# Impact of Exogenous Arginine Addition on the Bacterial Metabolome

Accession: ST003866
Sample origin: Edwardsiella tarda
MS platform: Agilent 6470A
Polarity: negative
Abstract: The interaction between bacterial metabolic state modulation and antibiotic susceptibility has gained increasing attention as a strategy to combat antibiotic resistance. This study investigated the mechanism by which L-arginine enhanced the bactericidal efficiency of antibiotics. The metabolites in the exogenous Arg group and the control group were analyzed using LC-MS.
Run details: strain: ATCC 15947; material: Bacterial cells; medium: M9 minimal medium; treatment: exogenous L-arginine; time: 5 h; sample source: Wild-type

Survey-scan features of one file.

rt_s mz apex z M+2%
575 496.2969 1.8e6 - -
575 422.2565 1.6e6 - -
575 957.5969 1.2e6 1 -
575 578.2186 1.2e6 1 -
575 750.2439 5.7e5 - -
576 534.2840 1.1e6 1 -
576 496.0765 5.3e5 - -
576 123.8183 3.5e6 - -
576 389.2096 1.8e6 - -
576 495.4797 1.7e6 1 -
576 123.8211 1.6e6 - -
576 433.2353 1.4e6 1 -
576 124.0689 8.4e5 - -
576 676.2869 8.3e5 1 -
576 241.2167 7.8e5 - -
576 496.4740 4.9e5 - -
577 550.2782 7.2e5 - -
577 699.2361 7.2e5 1 -
578 631.2480 1.3e6 1 -
578 491.9953 8.0e5 - -
578 498.5832 8.0e5 - -
578 112.9882 7.7e5 - -
578 423.8324 6.5e5 - -
578 113.0076 5.9e5 - -
578 638.3133 4.9e5 - -
578 296.6483 4.5e5 - -
579 616.2873 2.0e6 1 -
579 115.9234 6.9e5 - -
579 449.2306 2.2e6 1 -
579 447.2959 1.5e6 1 -
579 573.4944 5.2e5 - -
580 482.2886 9.0e5 1 -
581 152.9948 4.0e6 - -
581 423.8373 4.6e5 - -
581 572.5006 5.7e5 - -
582 575.3104 3.7e6 1 -
582 637.3112 1.9e6 - -
582 449.3118 1.9e6 1 -
582 608.3209 1.8e6 - -
582 533.2504 1.1e6 - -
